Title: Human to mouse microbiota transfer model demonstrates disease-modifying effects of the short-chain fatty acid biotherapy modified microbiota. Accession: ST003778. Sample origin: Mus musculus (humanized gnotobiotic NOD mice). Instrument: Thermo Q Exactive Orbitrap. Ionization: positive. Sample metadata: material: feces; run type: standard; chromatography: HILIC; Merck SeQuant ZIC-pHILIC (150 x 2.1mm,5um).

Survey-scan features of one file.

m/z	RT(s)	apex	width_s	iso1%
292.8768	777	2.6e5	89	-
414.8509	777	2.0e5	87	-
166.1013	777	1.4e5	11	-
263.1112	777	1.4e5	37	-
676.8114	777	1.3e5	27	-
674.8390	777	1.3e5	16	-
632.8488	778	4.0e5	87	-
371.1433	778	1.6e5	12	-
234.1857	778	1.4e5	56	-
392.2874	778	1.3e5	47	-
485.8281	778	1.3e5	12	-
524.8114	778	1.2e5	17	-
149.1176	778	1.2e5	14	-
172.1700	778	1.2e5	45	-
640.8322	778	1.1e5	10	-
120.0658	778	1.1e5	65	-
358.8953	778	9.6e4	8	-
774.7838	778	8.7e4	7	-
710.8169	779	1.1e5	65	-
246.1339	779	1.0e5	50	-
116.1071	779	9.0e4	6	-
162.1129	780	5.6e5	13	-
212.0790	780	3.9e5	13	-
392.1216	780	9.6e4	10	-
294.8736	780	9.4e4	39	-
146.1179	781	2.1e5	13	-
453.2783	781	1.4e5	8	-
168.0694	781	1.3e5	32	-
480.8522	781	1.3e5	115	-
130.9580	781	1.2e5	59	-
702.4957	781	1.2e5	51	-
357.2835	781	1.1e5	28	-
157.0976	781	1.1e5	68	-
166.0585	781	9.1e4	8	-
129.9572	782	1.6e5	46	-
808.7962	782	1.2e5	18	-
166.1134	782	1.2e5	14	-
114.0664	782	1.0e5	28	-
173.1289	782	9.9e4	10	-
643.8386	782	9.9e4	6	-
144.9768	782	9.4e4	8	-
149.0600	783	1.6e5	123	-
226.1806	783	9.0e4	13	-
570.8485	784	2.6e5	59	-
610.8661	784	2.3e5	41	-
121.0650	784	1.4e5	164	-
174.0460	784	1.4e5	31	-
182.0241	784	1.2e5	26	-
674.8385	784	1.2e5	10	-
158.1654	784	1.0e5	14	-
127.0869	784	9.2e4	17	-
256.1546	784	8.9e4	10	-
186.9126	785	1.1e5	60	-
590.8566	786	1.2e5	26	-
187.1083	786	1.2e5	10	-
968.7775	786	1.2e5	47	-
705.8391	786	1.0e5	14	-
279.1594	787	2.5e5	252	-
166.0722	787	2.1e5	8	-
212.0137	787	1.3e5	6	-
608.7955	787	1.3e5	28	-
1052.7579	787	9.9e4	5	-
317.1725	787	9.2e4	47	-
340.2263	788	2.7e5	36	-
332.8695	788	1.1e5	45	-
358.8788	788	1.1e5	13	-
182.0454	789	2.5e5	10	-
476.3295	789	2.1e5	63	-
238.1441	790	1.0e5	33	-
198.1857	790	1.0e5	28	-
163.0758	791	4.4e5	523	-
212.0567	791	2.7e5	21	-
162.0765	791	1.9e5	71	-
166.1005	791	1.7e5	4	-
235.1181	791	1.3e5	27	-
167.0840	791	1.3e5	91	-
452.3571	791	1.2e5	25	-
261.1213	791	1.0e5	11	-
284.8673	791	9.5e4	11	-
89.0711	792	3.4e5	29	-
884.7944	792	1.6e5	86	-
212.1763	792	1.3e5	12	-
630.7752	792	1.1e5	30	-
393.3122	792	8.8e4	7	-
128.1072	792	8.7e4	11	-
362.2418	793	1.7e5	72	-
552.8122	793	1.5e5	73	-
348.2575	793	1.2e5	39	-
199.0720	793	9.7e4	16	-
158.1179	793	8.8e4	17	-
311.0915	794	2.5e5	12	-
168.0924	794	1.7e5	54	-
698.7908	794	1.0e5	9	-
102.0340	794	9.3e4	18	-
536.8394	794	8.8e4	8	-
196.0972	794	8.7e4	26	-
340.3280	795	1.9e5	13	-
340.2045	795	1.6e5	11	-
166.1094	795	1.3e5	19	-
592.8297	795	1.2e5	10	-
